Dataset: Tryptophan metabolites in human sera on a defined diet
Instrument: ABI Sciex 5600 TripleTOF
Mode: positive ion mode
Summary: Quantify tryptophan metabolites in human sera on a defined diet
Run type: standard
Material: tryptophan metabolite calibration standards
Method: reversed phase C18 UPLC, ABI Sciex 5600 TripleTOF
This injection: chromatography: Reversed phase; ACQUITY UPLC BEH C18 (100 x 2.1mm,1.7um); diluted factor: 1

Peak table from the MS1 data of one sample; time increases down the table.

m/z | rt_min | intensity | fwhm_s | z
128.962 | 3.26 | 7.2e2 | 11 | 1
55.012 | 3.26 | 2.9e2 | 44 | -
135.957 | 3.26 | 2.7e2 | 14 | -
126.975 | 3.30 | 4.5e2 | 28 | -
239.116 | 3.30 | 4.3e2 | 11 | -
253.985 | 3.30 | 4.0e2 | 11 | -
127.052 | 3.30 | 3.6e2 | 21 | -
101.973 | 3.30 | 3.5e2 | 11 | -
169.116 | 3.30 | 2.7e2 | 14 | -
112.085 | 3.30 | 2.5e2 | 14 | -
353.363 | 3.57 | 3.3e2 | 21 | -
114.102 | 4.03 | 4.6e2 | 12 | -
113.973 | 4.07 | 8.2e2 | 37 | -
190.955 | 4.07 | 5.2e2 | 30 | -
353.361 | 4.07 | 4.7e2 | 16 | -
117.970 | 4.07 | 3.4e2 | 39 | -
313.180 | 4.07 | 3.2e2 | 25 | -
234.009 | 4.07 | 3.1e2 | 67 | -
246.890 | 4.07 | 2.8e2 | 16 | -
239.115 | 4.07 | 2.8e2 | 18 | -
225.985 | 4.07 | 2.7e2 | 30 | -
146.074 | 4.14 | 2.7e3 | 9 | -
228.053 | 4.14 | 1.4e3 | 9 | -
162.072 | 4.14 | 1.2e3 | 9 | -
206.068 | 4.14 | 1.1e3 | 7 | -
132.058 | 4.14 | 7.3e2 | 7 | -
303.922 | 4.22 | 2.9e2 | 41 | -
258.129 | 4.26 | 2.5e2 | 53 | -
352.357 | 4.30 | 1.1e3 | 39 | -
335.167 | 4.30 | 3.7e2 | 41 | -
195.934 | 4.53 | 9.0e2 | 32 | 1
126.977 | 4.53 | 5.8e2 | 67 | -
100.965 | 4.53 | 5.5e2 | 30 | -
353.362 | 4.53 | 5.4e2 | 23 | -
236.967 | 4.53 | 4.9e2 | 32 | 1
258.918 | 4.53 | 3.4e2 | 67 | -
193.142 | 4.53 | 2.8e2 | 21 | -
203.075 | 4.53 | 2.8e2 | 28 | -
101.973 | 4.53 | 2.8e2 | 23 | -
110.970 | 4.53 | 2.7e2 | 32 | -
465.504 | 4.53 | 2.5e2 | 14 | -
139.125 | 4.53 | 2.5e2 | 34 | -
128.963 | 4.56 | 9.1e2 | 32 | 1
209.120 | 4.56 | 2.6e2 | 7 | -
142.980 | 4.60 | 3.1e2 | 39 | -
383.347 | 4.60 | 2.6e2 | 16 | -
171.016 | 4.60 | 2.6e2 | 48 | -
55.012 | 4.64 | 3.0e2 | 55 | -
186.976 | 4.68 | 8.4e2 | 67 | -
208.968 | 4.68 | 5.6e2 | 69 | -
391.335 | 4.68 | 4.7e2 | 23 | 1
341.137 | 4.68 | 3.0e2 | 16 | -
239.118 | 4.68 | 2.4e2 | 30 | -
112.966 | 4.72 | 2.8e3 | 39 | -
124.977 | 4.72 | 1.0e3 | 39 | -
98.970 | 4.72 | 9.5e2 | 39 | -
53.017 | 4.72 | 3.8e2 | 23 | -
69.999 | 4.72 | 3.1e2 | 39 | -
84.003 | 4.72 | 2.8e2 | 21 | -
143.122 | 4.76 | 2.9e2 | 11 | -
205.110 | 4.76 | 2.9e2 | 57 | -
167.097 | 4.76 | 2.8e2 | 14 | -
222.065 | 4.91 | 9.6e2 | 9 | -
178.069 | 4.91 | 6.6e2 | 7 | -
313.184 | 4.91 | 3.5e2 | 9 | -
206.068 | 4.95 | 1.4e4 | 9 | 1
220.049 | 4.95 | 2.8e3 | 9 | -
146.074 | 5.10 | 2.9e2 | 11 | -
162.072 | 5.22 | 1.7e4 | 7 | -
195.103 | 5.22 | 9.3e3 | 9 | -
194.097 | 5.22 | 7.9e2 | 7 | -
215.150 | 5.22 | 5.3e2 | 16 | -
126.975 | 5.22 | 4.9e2 | 34 | -
178.069 | 5.22 | 3.0e2 | 11 | -
165.081 | 5.22 | 2.7e2 | 14 | -
190.070 | 5.25 | 1.4e4 | 9 | -
191.074 | 5.25 | 4.3e3 | 9 | -
144.059 | 5.25 | 2.2e3 | 9 | 1
172.058 | 5.25 | 1.9e3 | 9 | -
391.335 | 5.56 | 3.0e2 | 39 | -
134.073 | 5.71 | 1.5e4 | 7 | 1
233.004 | 5.71 | 2.4e3 | 7 | -
126.973 | 5.71 | 3.0e2 | 14 | -
117.946 | 5.91 | 1.8e3 | 28 | -
145.944 | 5.91 | 1.3e3 | 28 | -
195.934 | 5.91 | 8.9e2 | 32 | -
97.974 | 5.91 | 5.4e2 | 34 | -
157.983 | 5.91 | 4.4e2 | 62 | -
131.980 | 5.91 | 2.8e2 | 28 | -
161.028 | 5.91 | 2.6e2 | 34 | -
149.107 | 5.91 | 2.4e2 | 39 | -
352.356 | 5.98 | 8.0e2 | 25 | -
391.336 | 5.98 | 3.5e2 | 11 | -
215.150 | 5.98 | 3.0e2 | 12 | -
353.361 | 6.02 | 3.3e2 | 18 | -
383.340 | 6.13 | 2.5e2 | 11 | -
186.242 | 6.17 | 1.4e3 | 9 | 1
186.976 | 6.17 | 7.6e2 | 14 | -
218.048 | 6.21 | 8.0e2 | 16 | 1
159.980 | 6.21 | 5.6e2 | 30 | -
208.968 | 6.21 | 5.2e2 | 37 | -
118.097 | 6.21 | 5.0e2 | 28 | 1
223.931 | 6.21 | 4.3e2 | 11 | -
69.999 | 6.21 | 3.7e2 | 41 | -
117.969 | 6.21 | 3.7e2 | 11 | -
163.958 | 6.21 | 3.3e2 | 11 | -
187.080 | 6.21 | 3.0e2 | 39 | -
279.127 | 6.21 | 2.9e2 | 62 | -
84.003 | 6.21 | 2.8e2 | 25 | -
131.963 | 6.21 | 2.6e2 | 11 | -
128.982 | 6.21 | 2.5e2 | 30 | -
110.970 | 6.21 | 2.5e2 | 28 | -
191.957 | 6.21 | 2.5e2 | 30 | -
171.120 | 6.33 | 3.0e2 | 25 | -
130.078 | 6.40 | 6.5e3 | 9 | -
188.092 | 6.40 | 3.9e3 | 7 | -
146.075 | 6.40 | 1.6e3 | 7 | -
217.131 | 6.40 | 5.8e2 | 23 | -
239.117 | 6.40 | 5.0e2 | 28 | -
176.090 | 6.40 | 3.0e2 | 16 | -
94.973 | 6.56 | 3.7e2 | 25 | -
162.072 | 6.63 | 1.5e4 | 9 | -
144.059 | 6.63 | 3.9e3 | 9 | -
186.078 | 6.63 | 7.4e2 | 11 | -
130.062 | 6.63 | 3.0e2 | 16 | -
241.133 | 6.67 | 6.3e2 | 18 | -
335.168 | 6.67 | 5.1e2 | 34 | -
243.914 | 6.67 | 2.6e2 | 46 | -
153.106 | 6.67 | 2.5e2 | 34 | -
146.075 | 6.75 | 3.3e4 | 9 | 1
118.076 | 6.75 | 8.5e3 | 9 | 1
117.068 | 6.75 | 5.8e2 | 7 | -
91.062 | 6.75 | 5.1e2 | 18 | -
135.959 | 6.86 | 3.0e2 | 9 | -
236.197 | 6.86 | 2.6e2 | 14 | -
273.200 | 7.09 | 4.4e2 | 32 | -
149.059 | 7.09 | 2.6e2 | 11 | -
180.115 | 7.21 | 3.5e3 | 9 | -
313.184 | 7.21 | 2.6e2 | 11 | -
229.167 | 7.21 | 2.5e2 | 16 | -
279.127 | 7.21 | 2.4e2 | 30 | -
352.356 | 7.25 | 7.8e2 | 23 | -
176.089 | 7.28 | 8.4e3 | 9 | -
130.077 | 7.28 | 8.1e3 | 9 | -
146.075 | 7.28 | 2.2e3 | 11 | -
203.025 | 7.28 | 9.8e2 | 7 | 1
141.973 | 7.28 | 8.2e2 | 11 | -
97.975 | 7.28 | 6.5e2 | 30 | -
117.068 | 7.28 | 2.6e2 | 7 | -
241.281 | 7.28 | 2.5e2 | 21 | -
301.182 | 7.28 | 2.4e2 | 21 | -
185.135 | 7.32 | 6.9e2 | 12 | -
148.090 | 7.36 | 2.5e4 | 9 | -
247.022 | 7.36 | 2.8e3 | 9 | -
147.082 | 7.36 | 1.1e3 | 7 | -
219.023 | 7.36 | 9.5e2 | 12 | -
260.054 | 7.36 | 5.7e2 | 9 | -
150.096 | 7.36 | 4.6e2 | 9 | -
120.091 | 7.36 | 4.4e2 | 9 | -
146.074 | 7.51 | 8.1e2 | 7 | -
300.182 | 7.63 | 7.6e2 | 9 | 1
136.075 | 7.63 | 5.1e2 | 16 | -
391.333 | 7.63 | 4.1e2 | 16 | 1
159.980 | 7.63 | 3.9e2 | 39 | -
236.198 | 7.63 | 3.2e2 | 32 | -
303.921 | 7.63 | 2.8e2 | 41 | -
69.999 | 7.67 | 3.7e2 | 14 | -
97.963 | 7.67 | 2.9e2 | 25 | -
257.165 | 7.67 | 2.7e2 | 16 | -
84.003 | 7.67 | 2.5e2 | 21 | -
233.106 | 8.05 | 5.1e2 | 7 | -
313.183 | 8.24 | 3.7e2 | 32 | -
336.171 | 8.24 | 2.8e2 | 9 | -
353.360 | 8.24 | 2.8e2 | 18 | -
413.319 | 8.24 | 2.6e2 | 12 | -
143.973 | 8.28 | 4.5e2 | 39 | -
213.134 | 8.36 | 2.9e2 | 25 | -
239.117 | 8.36 | 2.7e2 | 39 | -
160.092 | 8.40 | 1.1e3 | 7 | -
115.974 | 8.40 | 9.8e2 | 39 | -
352.356 | 8.40 | 8.0e2 | 32 | -
130.077 | 8.40 | 7.4e2 | 7 | -
100.965 | 8.40 | 6.5e2 | 28 | -
159.980 | 8.40 | 5.2e2 | 25 | -
114.981 | 8.40 | 5.1e2 | 57 | -
335.168 | 8.40 | 4.6e2 | 41 | -
371.361 | 8.40 | 4.5e2 | 12 | -
149.038 | 8.40 | 4.4e2 | 23 | -
156.982 | 8.40 | 4.0e2 | 25 | -
391.334 | 8.40 | 3.9e2 | 16 | -
219.199 | 8.40 | 3.9e2 | 46 | -
117.970 | 8.40 | 3.3e2 | 30 | -
167.935 | 8.40 | 3.3e2 | 25 | -
262.889 | 8.40 | 3.2e2 | 11 | -
155.099 | 8.40 | 3.2e2 | 9 | -
191.125 | 8.40 | 3.2e2 | 14 | -
309.263 | 8.40 | 2.9e2 | 9 | -
94.973 | 8.40 | 2.9e2 | 39 | -
229.167 | 8.40 | 2.7e2 | 16 | -
223.122 | 8.40 | 2.5e2 | 18 | -
205.109 | 8.43 | 2.9e2 | 41 | -
331.250 | 8.47 | 4.8e2 | 14 | -
236.966 | 8.47 | 3.8e2 | 37 | -
279.193 | 8.47 | 3.4e2 | 16 | -
175.996 | 8.47 | 3.0e2 | 25 | -
235.196 | 8.47 | 2.6e2 | 25 | -
190.107 | 8.66 | 2.3e4 | 9 | -
130.077 | 8.66 | 1.5e4 | 9 | -
172.094 | 8.66 | 4.8e3 | 9 | 1
352.359 | 8.70 | 4.8e2 | 21 | -
246.271 | 8.70 | 4.6e2 | 9 | -
217.131 | 8.70 | 4.2e2 | 44 | 1
84.004 | 8.74 | 3.1e2 | 21 | -
220.137 | 8.74 | 2.5e2 | 16 | -
124.976 | 8.82 | 1.1e3 | 57 | -
128.963 | 8.82 | 8.3e2 | 46 | -
126.975 | 8.82 | 7.3e2 | 16 | -
69.999 | 8.82 | 4.1e2 | 11 | -
55.012 | 8.82 | 3.5e2 | 44 | -
118.097 | 8.82 | 3.4e2 | 18 | -
194.140 | 8.86 | 2.8e2 | 16 | -
187.081 | 8.86 | 2.7e2 | 28 | -
275.196 | 8.86 | 2.7e2 | 14 | -
155.019 | 8.86 | 2.5e2 | 21 | -
220.206 | 9.01 | 2.5e2 | 41 | -
97.974 | 9.05 | 2.7e2 | 21 | -
97.971 | 9.12 | 7.4e2 | 30 | -
222.172 | 9.12 | 2.6e2 | 21 | -
97.963 | 9.16 | 2.6e2 | 18 | -
119.096 | 9.24 | 2.7e2 | 11 | -
84.004 | 9.35 | 3.3e2 | 21 | -
69.049 | 9.35 | 2.9e2 | 34 | -
239.116 | 9.39 | 3.4e2 | 32 | -
159.980 | 9.39 | 3.0e2 | 44 | -
90.515 | 9.39 | 2.8e2 | 41 | -
140.083 | 9.39 | 2.7e2 | 99 | -
315.217 | 9.47 | 3.6e2 | 11 | -
352.356 | 9.51 | 5.3e2 | 30 | -
114.102 | 9.51 | 2.8e2 | 30 | -
98.970 | 9.55 | 1.1e3 | 62 | -
143.973 | 9.55 | 6.3e2 | 32 | -
313.181 | 9.55 | 5.4e2 | 11 | -
335.167 | 9.55 | 4.8e2 | 39 | -
156.981 | 9.55 | 3.7e2 | 14 | -
97.962 | 9.55 | 2.8e2 | 14 | -
252.131 | 9.55 | 2.7e2 | 25 | -
235.157 | 9.55 | 2.7e2 | 14 | -
172.996 | 9.55 | 2.6e2 | 37 | -
171.016 | 9.55 | 2.5e2 | 21 | -
243.912 | 9.55 | 2.5e2 | 18 | -
170.078 | 9.70 | 2.6e3 | 9 | -
188.090 | 9.70 | 1.9e3 | 11 | -
187.083 | 9.70 | 4.7e2 | 9 | -
352.356 | 9.78 | 2.6e2 | 14 | -
213.135 | 9.81 | 3.3e2 | 18 | -
186.976 | 10.24 | 5.5e2 | 21 | -
261.163 | 10.24 | 4.4e2 | 11 | -
219.199 | 10.24 | 3.9e2 | 9 | -
141.002 | 10.24 | 3.1e2 | 14 | -
303.923 | 10.24 | 2.6e2 | 16 | -
96.969 | 10.27 | 3.2e3 | 41 | 1
158.978 | 10.27 | 2.7e3 | 41 | -
126.975 | 10.27 | 8.5e2 | 41 | -
94.973 | 10.27 | 3.2e2 | 44 | -
97.963 | 10.27 | 2.8e2 | 23 | -
156.982 | 10.27 | 2.6e2 | 14 | -
117.946 | 10.31 | 1.3e3 | 44 | -
97.970 | 10.31 | 7.5e2 | 28 | -
128.964 | 10.31 | 7.3e2 | 16 | -
100.965 | 10.31 | 6.3e2 | 41 | -
190.953 | 10.31 | 5.3e2 | 18 | -
136.075 | 10.31 | 4.6e2 | 21 | -
205.110 | 10.31 | 4.5e2 | 9 | -
157.982 | 10.31 | 3.8e2 | 16 | -
84.966 | 10.31 | 3.7e2 | 18 | -
125.108 | 10.31 | 3.5e2 | 11 | -
243.913 | 10.31 | 3.3e2 | 21 | -
188.074 | 10.31 | 3.0e2 | 14 | -
279.127 | 10.31 | 2.9e2 | 25 | -
172.996 | 10.31 | 2.6e2 | 16 | -
131.978 | 10.31 | 2.6e2 | 16 | -
336.169 | 10.31 | 2.5e2 | 14 | -
235.196 | 10.31 | 2.4e2 | 9 | -
279.071 | 10.43 | 1.0e4 | 9 | -
213.170 | 10.43 | 1.1e3 | 14 | -
236.191 | 10.43 | 5.9e2 | 16 | -
226.206 | 10.50 | 2.1e3 | 7 | 1
101.972 | 10.70 | 2.7e2 | 25 | -
274.308 | 10.73 | 1.3e3 | 7 | -
335.168 | 10.77 | 8.6e2 | 9 | -
261.142 | 10.77 | 5.1e2 | 18 | -
235.197 | 10.77 | 3.0e2 | 23 | -
279.127 | 10.77 | 3.0e2 | 9 | -
186.008 | 10.77 | 2.6e2 | 9 | -
391.335 | 10.89 | 2.7e2 | 41 | -
290.305 | 10.96 | 1.3e3 | 12 | -
195.933 | 11.16 | 5.8e2 | 16 | -
236.966 | 11.16 | 4.1e2 | 25 | -
117.969 | 11.16 | 3.7e2 | 14 | -
187.080 | 11.16 | 3.3e2 | 25 | -
159.980 | 11.16 | 3.1e2 | 30 | -
142.980 | 11.16 | 3.0e2 | 44 | -
145.969 | 11.16 | 2.9e2 | 32 | -
84.004 | 11.19 | 3.2e2 | 53 | -
69.050 | 11.19 | 3.2e2 | 37 | -
61.043 | 11.19 | 2.9e2 | 37 | -
192.160 | 11.19 | 2.4e2 | 14 | -
130.979 | 11.23 | 2.2e3 | 78 | 1
112.966 | 11.23 | 1.9e3 | 80 | -
124.976 | 11.23 | 1.3e3 | 156 | -
98.970 | 11.23 | 1.1e3 | 154 | -
217.130 | 11.23 | 7.5e2 | 44 | -
145.944 | 11.23 | 7.5e2 | 28 | -
352.355 | 11.23 | 7.3e2 | 9 | -
113.973 | 11.23 | 6.4e2 | 23 | -
239.117 | 11.23 | 5.1e2 | 30 | -
215.149 | 11.23 | 5.0e2 | 14 | -
141.973 | 11.23 | 4.5e2 | 117 | -
114.982 | 11.23 | 3.8e2 | 21 | -
99.977 | 11.23 | 3.7e2 | 110 | -
250.209 | 11.23 | 3.7e2 | 14 | -
140.106 | 11.23 | 3.6e2 | 11 | -
251.159 | 11.23 | 3.4e2 | 12 | -
140.083 | 11.23 | 3.3e2 | 18 | -
336.171 | 11.23 | 2.9e2 | 14 | -
155.097 | 11.23 | 2.9e2 | 12 | -
123.066 | 11.23 | 2.9e2 | 30 | -
295.186 | 11.23 | 2.8e2 | 12 | -
212.906 | 11.23 | 2.5e2 | 14 | -
242.313 | 11.27 | 1.0e3 | 16 | -
97.968 | 11.27 | 6.1e2 | 21 | -
129.065 | 11.27 | 2.5e2 | 21 | -
279.191 | 11.31 | 3.3e2 | 14 | -
55.012 | 11.35 | 3.7e2 | 39 | -
71.934 | 11.35 | 3.5e2 | 37 | -
335.168 | 11.39 | 1.1e3 | 9 | -
209.141 | 11.39 | 5.2e2 | 9 | -
235.195 | 11.39 | 3.1e2 | 16 | -
85.948 | 11.39 | 2.9e2 | 14 | -
258.918 | 11.39 | 2.8e2 | 39 | -
350.295 | 11.39 | 2.7e2 | 16 | -
225.987 | 11.39 | 2.6e2 | 25 | -
97.973 | 11.42 | 3.8e2 | 46 | -
158.170 | 11.65 | 2.1e3 | 9 | 1
310.276 | 11.69 | 1.1e3 | 7 | -
261.168 | 11.69 | 1.1e3 | 9 | -
186.078 | 11.69 | 7.8e2 | 124 | -
391.335 | 11.69 | 5.5e2 | 14 | -
143.973 | 11.69 | 5.3e2 | 71 | -
205.108 | 11.69 | 3.8e2 | 11 | -
266.185 | 11.69 | 3.7e2 | 14 | -
267.189 | 11.69 | 3.3e2 | 9 | -
188.077 | 11.69 | 2.8e2 | 14 | -
128.983 | 11.69 | 2.5e2 | 16 | -
147.129 | 11.69 | 2.4e2 | 11 | -
250.207 | 11.73 | 5.7e3 | 9 | 1
228.222 | 11.73 | 3.9e3 | 9 | 1
211.193 | 11.73 | 7.4e2 | 9 | 1
193.180 | 11.73 | 6.3e2 | 9 | -
175.166 | 11.73 | 3.1e2 | 9 | -
268.220 | 11.73 | 3.1e2 | 11 | -
97.962 | 11.77 | 3.6e2 | 32 | -
145.137 | 11.88 | 3.4e3 | 9 | 1
257.101 | 11.88 | 3.2e3 | 14 | 1
285.100 | 11.88 | 1.3e3 | 9 | 1
195.091 | 11.88 | 5.3e2 | 9 | -
274.119 | 11.88 | 4.6e2 | 12 | -
242.096 | 11.88 | 3.9e2 | 14 | -
224.096 | 11.88 | 2.9e2 | 16 | -
271.119 | 11.88 | 2.5e2 | 9 | -
223.090 | 11.92 | 4.1e2 | 11 | -
126.974 | 12.00 | 8.1e2 | 48 | -
220.137 | 12.00 | 4.7e2 | 9 | -
277.176 | 12.00 | 3.8e2 | 11 | -
140.106 | 12.00 | 2.4e2 | 9 | -
172.188 | 12.04 | 2.5e2 | 18 | -
225.175 | 12.08 | 5.0e2 | 9 | -
336.171 | 12.08 | 2.5e2 | 48 | -
309.169 | 12.19 | 1.5e3 | 18 | -
271.220 | 12.19 | 7.2e2 | 9 | 1
141.102 | 12.23 | 2.8e2 | 9 | -
245.106 | 12.27 | 2.8e3 | 9 | -
149.038 | 12.27 | 1.8e3 | 9 | -
177.073 | 12.27 | 8.0e2 | 14 | -
56.053 | 12.27 | 7.7e2 | 16 | -
55.011 | 12.27 | 4.0e2 | 28 | -
227.189 | 12.27 | 3.7e2 | 9 | -
84.003 | 12.27 | 3.6e2 | 25 | -
90.514 | 12.27 | 2.4e2 | 34 | -
350.297 | 12.31 | 6.6e2 | 25 | -
118.097 | 12.31 | 5.2e2 | 9 | -
151.090 | 12.31 | 3.1e2 | 14 | -
172.994 | 12.31 | 2.5e2 | 9 | -
383.345 | 12.31 | 2.4e2 | 9 | -
53.016 | 12.34 | 5.3e2 | 18 | -
261.166 | 12.34 | 2.6e2 | 14 | -
69.999 | 12.42 | 4.8e2 | 30 | -
179.126 | 12.42 | 3.1e2 | 37 | -
130.062 | 12.46 | 3.3e2 | 101 | -
242.312 | 12.46 | 2.4e2 | 23 | -
